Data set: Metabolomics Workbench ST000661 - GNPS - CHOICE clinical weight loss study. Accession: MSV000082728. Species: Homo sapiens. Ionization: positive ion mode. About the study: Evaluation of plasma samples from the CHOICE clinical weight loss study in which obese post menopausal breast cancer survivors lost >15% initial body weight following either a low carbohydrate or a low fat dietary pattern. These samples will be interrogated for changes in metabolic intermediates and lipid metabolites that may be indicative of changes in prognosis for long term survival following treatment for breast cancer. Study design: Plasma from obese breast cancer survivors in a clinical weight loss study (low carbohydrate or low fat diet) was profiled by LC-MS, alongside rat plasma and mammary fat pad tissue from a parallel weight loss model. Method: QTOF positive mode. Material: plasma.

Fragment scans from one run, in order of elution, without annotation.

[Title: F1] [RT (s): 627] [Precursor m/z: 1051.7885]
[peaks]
mz 195.0361, rel 55.57
mz 247.2388, rel 4.21
mz 263.2372, rel 7.46
mz 265.2519, rel 10.11
mz 339.2883, rel 11.47
mz 575.5007, rel 6.20
mz 577.5210, rel 11.07
mz 599.4995, rel 33.79
mz 601.5134, rel 100.00
mz 602.5604, rel 5.51
mz 603.5294, rel 66.36
mz 605.5474, rel 6.82
mz 627.5294, rel 14.61
mz 865.7596, rel 6.88
mz 883.7623, rel 11.28
mz 883.7888, rel 6.09
mz 900.7991, rel 4.82
mz 1051.7816, rel 50.49

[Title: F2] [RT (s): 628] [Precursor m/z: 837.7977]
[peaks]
mz 313.2721, rel 2.09
mz 536.4725, rel 2.96
mz 537.4866, rel 49.50
mz 538.4896, rel 83.74
mz 549.4855, rel 10.17
mz 550.4905, rel 13.41
mz 551.4987, rel 8.08
mz 552.5063, rel 15.45
mz 563.5005, rel 51.40
mz 564.5035, rel 100.00
mz 565.5140, rel 4.43
mz 566.5229, rel 6.07
mz 577.5159, rel 36.05
mz 578.5198, rel 69.81
mz 591.5355, rel 4.09
mz 592.5356, rel 9.38
mz 820.7419, rel 3.97
mz 835.0960, rel 2.12

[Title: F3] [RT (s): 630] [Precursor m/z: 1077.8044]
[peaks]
mz 116.9660, rel 4.69
mz 195.0353, rel 96.53
mz 601.5256, rel 2.66
mz 895.7598, rel 4.32
mz 1077.8010, rel 100.00

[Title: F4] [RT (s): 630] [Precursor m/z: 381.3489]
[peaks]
mz 69.0789, rel 4.17
mz 79.0704, rel 2.97
mz 81.0812, rel 3.01
mz 107.0893, rel 3.46
mz 111.1159, rel 3.52
mz 123.1203, rel 5.56
mz 133.1025, rel 5.78
mz 145.0982, rel 2.01
mz 149.1295, rel 10.21
mz 161.1436, rel 4.24
mz 174.8421, rel 4.42
mz 219.8789, rel 13.62
mz 229.1955, rel 2.53
mz 303.9752, rel 49.73
mz 321.0217, rel 5.99
mz 363.9973, rel 23.91
mz 381.3498, rel 100.00

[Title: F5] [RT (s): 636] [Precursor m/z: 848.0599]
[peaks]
mz 548.4820, rel 24.93
mz 548.5281, rel 8.31
mz 549.5081, rel 16.64
mz 549.5362, rel 24.98
mz 550.5246, rel 100.00
mz 577.5268, rel 64.00
mz 591.5486, rel 25.90

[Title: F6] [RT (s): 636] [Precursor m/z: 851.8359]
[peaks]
mz 550.4869, rel 3.74
mz 551.5026, rel 33.77
mz 552.5054, rel 57.34
mz 577.5171, rel 47.05
mz 578.5209, rel 100.00
mz 580.5350, rel 2.18
mz 606.5530, rel 2.28
mz 834.7507, rel 2.55

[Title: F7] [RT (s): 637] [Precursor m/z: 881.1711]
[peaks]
mz 266.2543, rel 3.67
mz 550.4902, rel 2.73
mz 551.4914, rel 3.30
mz 576.4992, rel 2.60
mz 577.5153, rel 8.71
mz 578.5188, rel 32.21
mz 579.5226, rel 84.06
mz 580.5269, rel 100.00
mz 581.5300, rel 62.51
mz 582.5432, rel 4.19
mz 583.5430, rel 2.64
mz 604.5365, rel 13.42
mz 605.5403, rel 42.94
mz 606.5435, rel 70.29
mz 607.5447, rel 41.95
mz 863.7633, rel 2.76
mz 863.7891, rel 4.08
mz 878.0004, rel 2.38

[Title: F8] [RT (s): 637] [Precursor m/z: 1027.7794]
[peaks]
mz 135.1163, rel 4.05
mz 149.1319, rel 2.96
mz 247.2405, rel 4.85
mz 263.2370, rel 3.37
mz 265.2506, rel 15.84
mz 339.2869, rel 9.17
mz 575.4968, rel 6.85
mz 577.5151, rel 10.04
mz 601.5169, rel 52.05
mz 603.5315, rel 100.00
mz 604.5781, rel 12.51
mz 604.9408, rel 4.76
mz 605.5448, rel 50.24
mz 629.5458, rel 16.80
mz 885.7833, rel 5.20
mz 902.7850, rel 2.13
mz 902.8138, rel 2.27
mz 1027.7705, rel 3.56

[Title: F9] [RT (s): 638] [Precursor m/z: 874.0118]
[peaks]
mz 504.2415, rel 8.64
mz 573.4861, rel 18.42
mz 575.4974, rel 27.69
mz 576.5056, rel 72.37
mz 577.5189, rel 18.50
mz 578.5181, rel 33.92
mz 587.4901, rel 34.19
mz 591.5373, rel 100.00
mz 599.5001, rel 21.97
mz 600.5109, rel 18.86
mz 600.5627, rel 21.99
mz 601.5054, rel 18.87
mz 601.5466, rel 25.17
mz 602.5209, rel 12.60
mz 603.5329, rel 46.82
mz 856.7404, rel 35.66
mz 870.7581, rel 48.94
mz 870.7878, rel 32.16

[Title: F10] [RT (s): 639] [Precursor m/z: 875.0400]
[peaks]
mz 109.1019, rel 3.00
mz 263.2360, rel 5.55
mz 265.2487, rel 3.56
mz 339.2806, rel 2.35
mz 429.3824, rel 2.64
mz 549.4979, rel 4.98
mz 575.5022, rel 100.00
mz 576.5061, rel 3.06
mz 577.5188, rel 79.80
mz 578.2183, rel 3.58
mz 592.5386, rel 6.66
mz 600.5040, rel 2.61
mz 601.5161, rel 93.96
mz 603.5333, rel 22.28
mz 618.6078, rel 9.79
mz 629.5486, rel 4.53
mz 857.7564, rel 9.21
mz 872.0281, rel 3.14

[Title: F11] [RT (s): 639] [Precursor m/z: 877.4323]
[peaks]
mz 265.2523, rel 2.20
mz 339.2882, rel 2.44
mz 575.5019, rel 17.50
mz 576.5078, rel 6.46
mz 577.5153, rel 100.00
mz 578.5190, rel 24.64
mz 579.5365, rel 12.26
mz 580.5374, rel 2.72
mz 603.5314, rel 73.03
mz 604.5381, rel 22.69
mz 605.5452, rel 3.46
mz 606.5511, rel 2.41
mz 859.7546, rel 2.01
mz 860.7725, rel 2.16
mz 873.9774, rel 2.75
mz 874.0640, rel 3.04

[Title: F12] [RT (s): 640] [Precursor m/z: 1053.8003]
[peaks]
mz 184.0752, rel 2.27
mz 195.0367, rel 100.00
mz 602.5244, rel 8.21
mz 618.5616, rel 33.26
mz 908.7767, rel 10.08
mz 1002.8000, rel 15.88
mz 1002.8246, rel 5.29
mz 1053.8068, rel 10.85

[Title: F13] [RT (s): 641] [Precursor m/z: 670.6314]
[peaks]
mz 148.1174, rel 2.88
mz 161.1352, rel 5.41
mz 162.1367, rel 3.31
mz 190.1677, rel 2.61
mz 234.2274, rel 3.62
mz 245.2079, rel 3.70
mz 259.2430, rel 2.29
mz 369.3494, rel 9.88
mz 369.3683, rel 7.28
mz 370.3534, rel 57.28
mz 370.3879, rel 5.47
mz 371.3581, rel 100.00
mz 372.3620, rel 61.52
mz 372.3955, rel 2.74
mz 373.3668, rel 26.71
mz 374.2876, rel 3.66
mz 653.6017, rel 3.63
mz 670.6303, rel 37.04

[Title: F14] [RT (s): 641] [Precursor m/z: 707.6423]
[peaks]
mz 59.0643, rel 32.08
mz 59.0715, rel 16.20
mz 59.0808, rel 5.78
mz 410.3842, rel 11.43
mz 707.6483, rel 100.00

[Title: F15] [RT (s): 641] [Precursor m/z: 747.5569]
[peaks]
mz 121.1037, rel 1.64
mz 135.1161, rel 1.93
mz 147.1178, rel 4.39
mz 161.1300, rel 3.18
mz 189.1629, rel 3.80
mz 203.1788, rel 2.12
mz 215.1781, rel 2.03
mz 217.1991, rel 1.88
mz 243.2170, rel 2.99
mz 247.2376, rel 2.01
mz 257.2278, rel 2.39
mz 287.2735, rel 2.16
mz 319.1947, rel 36.47
mz 337.2041, rel 2.93
mz 369.3531, rel 43.29
mz 379.2154, rel 13.79
mz 671.5693, rel 2.76
mz 747.5626, rel 100.00

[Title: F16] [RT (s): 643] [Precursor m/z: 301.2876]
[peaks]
mz 105.0718, rel 2.90
mz 107.0872, rel 1.95
mz 121.1026, rel 3.11
mz 149.1287, rel 4.44
mz 161.1329, rel 4.79
mz 180.9795, rel 12.67
mz 189.1674, rel 12.96
mz 301.2904, rel 100.00

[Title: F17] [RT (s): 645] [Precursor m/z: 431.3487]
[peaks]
mz 116.9683, rel 24.56
mz 134.9789, rel 4.39
mz 195.0355, rel 83.01
mz 237.0829, rel 100.00
mz 431.3520, rel 6.11

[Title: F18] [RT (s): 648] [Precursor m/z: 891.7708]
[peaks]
mz 549.4832, rel 6.37
mz 550.4853, rel 11.77
mz 577.5199, rel 46.42
mz 578.5220, rel 82.20
mz 589.5156, rel 5.14
mz 590.5146, rel 3.09
mz 591.5323, rel 43.72
mz 592.5362, rel 100.00
mz 603.5395, rel 8.76
mz 604.5334, rel 18.65
mz 617.5504, rel 40.46
mz 618.5528, rel 90.07
mz 620.5802, rel 5.27
mz 634.6694, rel 3.20
mz 635.6533, rel 8.38
mz 653.6621, rel 3.24
mz 888.9952, rel 3.78

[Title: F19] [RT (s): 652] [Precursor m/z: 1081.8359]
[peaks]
mz 116.9666, rel 3.14
mz 184.0742, rel 5.69
mz 195.0360, rel 100.00
mz 431.1699, rel 2.01
mz 653.5239, rel 9.90
mz 653.5569, rel 37.53
mz 667.5431, rel 5.00
mz 755.5004, rel 10.64
mz 871.7689, rel 5.71
mz 986.7650, rel 31.43
mz 991.6735, rel 6.10
mz 1004.7585, rel 12.28
mz 1021.6906, rel 21.67
mz 1021.8417, rel 9.28
mz 1063.7495, rel 12.63

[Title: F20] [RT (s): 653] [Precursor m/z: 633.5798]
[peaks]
mz 81.0736, rel 0.68
mz 264.2673, rel 11.07
mz 265.0014, rel 8.47
mz 265.2722, rel 6.11
mz 299.1350, rel 2.60
mz 603.6307, rel 2.77
mz 631.5665, rel 1.89
mz 633.5767, rel 100.00

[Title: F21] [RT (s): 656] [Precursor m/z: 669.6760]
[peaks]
mz 147.1175, rel 2.76
mz 161.1322, rel 3.25
mz 243.2105, rel 2.48
mz 369.3515, rel 70.36
mz 370.3551, rel 100.00

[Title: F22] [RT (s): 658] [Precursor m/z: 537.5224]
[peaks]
mz 537.3392, rel 22.99
mz 537.3572, rel 5.11
mz 537.4341, rel 7.67
mz 537.4630, rel 11.49
mz 537.5229, rel 100.00
mz 537.5649, rel 7.67

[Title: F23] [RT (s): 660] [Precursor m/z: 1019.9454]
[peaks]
mz 147.1191, rel 0.99
mz 161.1313, rel 0.90
mz 259.2450, rel 0.94
mz 369.3508, rel 31.52
mz 591.4561, rel 1.37
mz 651.6090, rel 1.33
mz 731.6671, rel 1.55
mz 737.6895, rel 0.85
mz 737.7258, rel 1.76
mz 826.0136, rel 1.80
mz 867.7613, rel 4.37
mz 937.8210, rel 2.78
mz 959.7649, rel 1.04
mz 961.8506, rel 0.97
mz 1002.8442, rel 1.19
mz 1016.6541, rel 1.00
mz 1016.7463, rel 1.20
mz 1019.9462, rel 100.00

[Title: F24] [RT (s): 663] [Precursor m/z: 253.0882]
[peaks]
mz 59.0642, rel 45.70
mz 88.9383, rel 3.55
mz 114.9526, rel 3.00
mz 116.9689, rel 86.38
mz 134.9794, rel 5.86
mz 152.9885, rel 3.93
mz 195.0362, rel 100.00
mz 253.0901, rel 7.22

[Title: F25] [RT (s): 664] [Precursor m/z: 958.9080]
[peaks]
mz 575.5033, rel 10.18
mz 601.5143, rel 29.00
mz 603.5328, rel 48.67
mz 604.5403, rel 2.75
mz 605.5444, rel 3.45
mz 629.5460, rel 3.44
mz 631.5662, rel 6.36
mz 657.5803, rel 10.42
mz 658.5826, rel 3.68
mz 659.5955, rel 100.00
mz 661.6094, rel 36.19
mz 685.6118, rel 9.96
mz 687.6278, rel 4.30
mz 941.8518, rel 9.26

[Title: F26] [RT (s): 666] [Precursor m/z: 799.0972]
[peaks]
mz 217.0175, rel 51.07
mz 393.0358, rel 2.37
mz 411.0446, rel 100.00
mz 587.0567, rel 9.40
mz 605.0738, rel 34.79
mz 781.0765, rel 2.39
mz 799.1019, rel 16.48

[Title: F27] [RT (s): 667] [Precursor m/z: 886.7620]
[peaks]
mz 165.0909, rel 19.95
mz 179.1075, rel 0.59
mz 429.3733, rel 14.23
mz 458.4001, rel 3.83
mz 886.7634, rel 100.00

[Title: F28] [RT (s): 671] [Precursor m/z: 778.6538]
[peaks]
mz 193.0176, rel 2.94
mz 209.0113, rel 2.10
mz 221.0481, rel 20.25
mz 237.0425, rel 1.99
mz 431.2892, rel 4.48
mz 461.2971, rel 7.08
mz 473.3271, rel 29.64
mz 489.3192, rel 2.43
mz 491.3396, rel 5.05
mz 579.5358, rel 1.89
mz 595.4703, rel 3.26
mz 646.5768, rel 3.59
mz 713.5864, rel 2.94
mz 725.6096, rel 8.88
mz 743.6211, rel 86.57
mz 760.6429, rel 6.71
mz 761.6263, rel 15.16
mz 778.6594, rel 100.00

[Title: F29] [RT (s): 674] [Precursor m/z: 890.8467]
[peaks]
mz 575.4879, rel 4.47
mz 575.5126, rel 2.53
mz 577.5179, rel 8.96
mz 589.5510, rel 6.40
mz 591.5339, rel 6.70
mz 591.5723, rel 27.00
mz 591.6070, rel 2.07
mz 593.5834, rel 29.03
mz 603.5337, rel 10.85
mz 610.5887, rel 3.31
mz 617.5887, rel 39.36
mz 619.6017, rel 6.65
mz 645.6194, rel 4.84
mz 645.6423, rel 3.40
mz 808.5886, rel 7.03
mz 873.8361, rel 3.95
mz 879.7355, rel 4.21
mz 890.8370, rel 100.00

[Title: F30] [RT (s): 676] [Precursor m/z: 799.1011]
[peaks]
mz 217.0179, rel 54.69
mz 393.0356, rel 2.06
mz 411.0458, rel 100.00
mz 587.0602, rel 6.98
mz 605.0732, rel 28.15
mz 781.0771, rel 4.00
mz 799.0967, rel 11.22

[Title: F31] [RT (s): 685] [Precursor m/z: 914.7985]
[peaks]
mz 165.0911, rel 12.12
mz 429.3725, rel 7.36
mz 486.4312, rel 20.31
mz 911.8765, rel 0.73
mz 914.7946, rel 100.00

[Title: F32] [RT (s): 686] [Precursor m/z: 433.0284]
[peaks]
mz 195.0374, rel 3.85
mz 217.0150, rel 14.10
mz 238.0821, rel 4.97
mz 238.2505, rel 5.11
mz 239.0002, rel 100.00
mz 239.0878, rel 2.85
mz 433.0312, rel 28.54

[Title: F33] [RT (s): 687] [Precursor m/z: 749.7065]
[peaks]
mz 184.0744, rel 1.18
mz 303.2335, rel 0.76
mz 369.3471, rel 0.84
mz 732.5880, rel 4.73
mz 749.7164, rel 100.00

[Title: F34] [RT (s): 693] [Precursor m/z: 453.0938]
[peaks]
mz 217.0169, rel 27.44
mz 259.0649, rel 100.00
mz 453.0923, rel 22.25

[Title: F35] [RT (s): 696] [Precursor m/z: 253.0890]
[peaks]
mz 59.0642, rel 43.02
mz 88.9376, rel 2.49
mz 114.9524, rel 2.99
mz 116.9683, rel 80.62
mz 134.9788, rel 6.49
mz 152.9891, rel 3.28
mz 195.0357, rel 100.00
mz 253.0887, rel 9.12

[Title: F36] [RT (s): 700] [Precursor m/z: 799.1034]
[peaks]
mz 217.0172, rel 52.15
mz 393.0345, rel 3.04
mz 411.0457, rel 100.00
mz 587.0595, rel 6.07
mz 605.0729, rel 31.98
mz 799.0995, rel 15.67

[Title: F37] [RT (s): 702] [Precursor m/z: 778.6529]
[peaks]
mz 193.0158, rel 4.22
mz 209.0140, rel 3.46
mz 221.0482, rel 22.15
mz 237.0434, rel 3.38
mz 461.2955, rel 5.35
mz 473.3287, rel 34.36
mz 491.3393, rel 4.20
mz 713.5768, rel 3.46
mz 719.4606, rel 6.02
mz 725.6074, rel 9.80
mz 731.5880, rel 6.07
mz 741.2555, rel 2.44
mz 743.6224, rel 100.00
mz 760.6423, rel 5.36
mz 761.6311, rel 14.57
mz 776.1714, rel 3.19
mz 776.2861, rel 2.50
mz 778.6583, rel 65.89

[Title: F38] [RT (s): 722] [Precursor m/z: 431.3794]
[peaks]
mz 116.9682, rel 24.46
mz 134.9785, rel 4.34
mz 195.0356, rel 74.71
mz 237.0828, rel 100.00
mz 431.3795, rel 11.91

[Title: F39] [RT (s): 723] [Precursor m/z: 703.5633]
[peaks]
mz 184.0735, rel 5.22
mz 195.1009, rel 0.79
mz 247.1298, rel 2.73
mz 315.1880, rel 0.85
mz 317.2085, rel 2.18
mz 319.2229, rel 1.04
mz 335.2188, rel 4.41
mz 509.3031, rel 1.41
mz 533.4299, rel 0.71
mz 563.4417, rel 2.49
mz 603.4797, rel 0.94
mz 614.4626, rel 1.76
mz 615.4707, rel 13.76
mz 632.4792, rel 2.64
mz 685.5524, rel 12.06
mz 686.5554, rel 2.69
mz 701.3329, rel 0.70
mz 703.5629, rel 100.00

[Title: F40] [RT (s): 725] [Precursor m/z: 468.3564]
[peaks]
mz 159.0441, rel 4.24
mz 188.0443, rel 6.63
mz 189.0514, rel 4.80
mz 190.0580, rel 1.11
mz 195.0365, rel 0.75
mz 202.0597, rel 16.80
mz 244.1049, rel 0.84
mz 257.1152, rel 1.72
mz 285.1406, rel 1.36
mz 385.9812, rel 1.58
mz 425.3398, rel 23.27
mz 425.3598, rel 1.11
mz 427.0131, rel 2.22
mz 451.3527, rel 1.14
mz 468.3568, rel 100.00

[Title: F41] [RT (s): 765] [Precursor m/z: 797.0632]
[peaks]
mz 340.9016, rel 2.42
mz 411.0449, rel 2.12
mz 427.0111, rel 10.41
mz 500.9279, rel 3.34
mz 603.0291, rel 100.00
mz 753.0584, rel 2.90
mz 797.0583, rel 62.21

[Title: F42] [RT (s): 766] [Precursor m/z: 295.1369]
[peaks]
mz 116.9686, rel 56.79
mz 134.9787, rel 7.06
mz 152.9898, rel 2.89
mz 195.0360, rel 93.36
mz 237.0829, rel 100.00
mz 295.1384, rel 3.53

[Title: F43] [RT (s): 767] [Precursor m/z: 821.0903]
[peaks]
mz 217.0177, rel 10.16
mz 238.9998, rel 56.20
mz 353.0432, rel 2.55
mz 393.0360, rel 85.16
mz 411.0497, rel 3.21
mz 433.0270, rel 98.63
mz 450.9791, rel 8.15
mz 531.0328, rel 2.20
mz 540.8864, rel 4.71
mz 584.9568, rel 4.16
mz 587.0535, rel 2.31
mz 609.0461, rel 91.11
mz 613.0339, rel 3.88
mz 626.9955, rel 73.10
mz 627.0527, rel 56.79
mz 803.0657, rel 100.00

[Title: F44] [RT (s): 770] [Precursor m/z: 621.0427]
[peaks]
mz 146.8732, rel 3.80
mz 232.9835, rel 11.00
mz 250.9924, rel 2.64
mz 324.9087, rel 20.10
mz 366.9508, rel 2.65
mz 427.0101, rel 100.00
mz 445.0198, rel 6.35
mz 516.9178, rel 2.59
mz 558.8292, rel 2.60
mz 560.9829, rel 2.51
mz 577.0339, rel 3.42
mz 603.0271, rel 49.27
mz 621.0388, rel 93.70

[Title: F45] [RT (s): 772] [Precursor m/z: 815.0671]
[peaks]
mz 232.9831, rel 2.16
mz 324.9064, rel 4.36
mz 427.0106, rel 55.22
mz 445.0208, rel 3.93
mz 603.0280, rel 100.00
mz 621.0386, rel 99.22
mz 797.0547, rel 74.41
mz 815.0681, rel 45.26

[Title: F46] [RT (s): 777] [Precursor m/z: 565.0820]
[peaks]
mz 116.9684, rel 2.77
mz 195.0353, rel 23.44
mz 268.9499, rel 2.51
mz 310.9971, rel 4.36
mz 329.0078, rel 13.79
mz 353.0446, rel 2.55
mz 371.0541, rel 100.00
mz 565.0831, rel 13.70

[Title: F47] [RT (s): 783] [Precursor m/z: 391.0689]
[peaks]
mz 116.9684, rel 50.68
mz 117.9713, rel 12.73
mz 118.9763, rel 3.79
mz 134.9779, rel 9.58
mz 195.0352, rel 100.00
mz 196.0389, rel 58.35
mz 197.0406, rel 83.45
mz 371.0576, rel 8.36
mz 373.0589, rel 46.95
mz 391.0685, rel 28.32

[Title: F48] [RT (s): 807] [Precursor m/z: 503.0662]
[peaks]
mz 59.0625, rel 10.96
mz 59.0701, rel 7.31
mz 114.9549, rel 2.55
mz 116.9678, rel 24.43
mz 195.0362, rel 97.95
mz 253.0891, rel 27.42
mz 309.0368, rel 24.04
mz 309.0550, rel 4.18
mz 440.0299, rel 4.99
mz 442.8663, rel 12.51
mz 445.0222, rel 10.03
mz 476.0441, rel 11.68
mz 476.0615, rel 12.98
mz 484.8757, rel 10.47
mz 503.0721, rel 100.00

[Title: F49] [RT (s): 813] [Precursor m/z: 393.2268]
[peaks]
mz 57.0737, rel 2.26
mz 71.0886, rel 7.16
mz 116.9677, rel 9.72
mz 149.0229, rel 100.00
mz 167.0327, rel 7.10
mz 195.0361, rel 32.08
mz 196.0427, rel 4.20
mz 232.9833, rel 6.10
mz 279.1616, rel 5.01

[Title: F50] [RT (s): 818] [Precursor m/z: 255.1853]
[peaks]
mz 59.0634, rel 32.28
mz 60.0648, rel 4.44
mz 84.0830, rel 5.25
mz 116.9673, rel 90.82
mz 117.9713, rel 13.48
mz 126.0926, rel 17.15
mz 129.0304, rel 10.84
mz 129.0480, rel 4.34
mz 154.0971, rel 4.74
mz 170.0830, rel 4.98
mz 171.0768, rel 14.98
mz 195.0360, rel 100.00
mz 196.0380, rel 17.37
mz 196.1473, rel 8.02
mz 197.0415, rel 50.92
mz 213.0872, rel 27.88
mz 213.1288, rel 8.36
mz 219.2106, rel 5.65
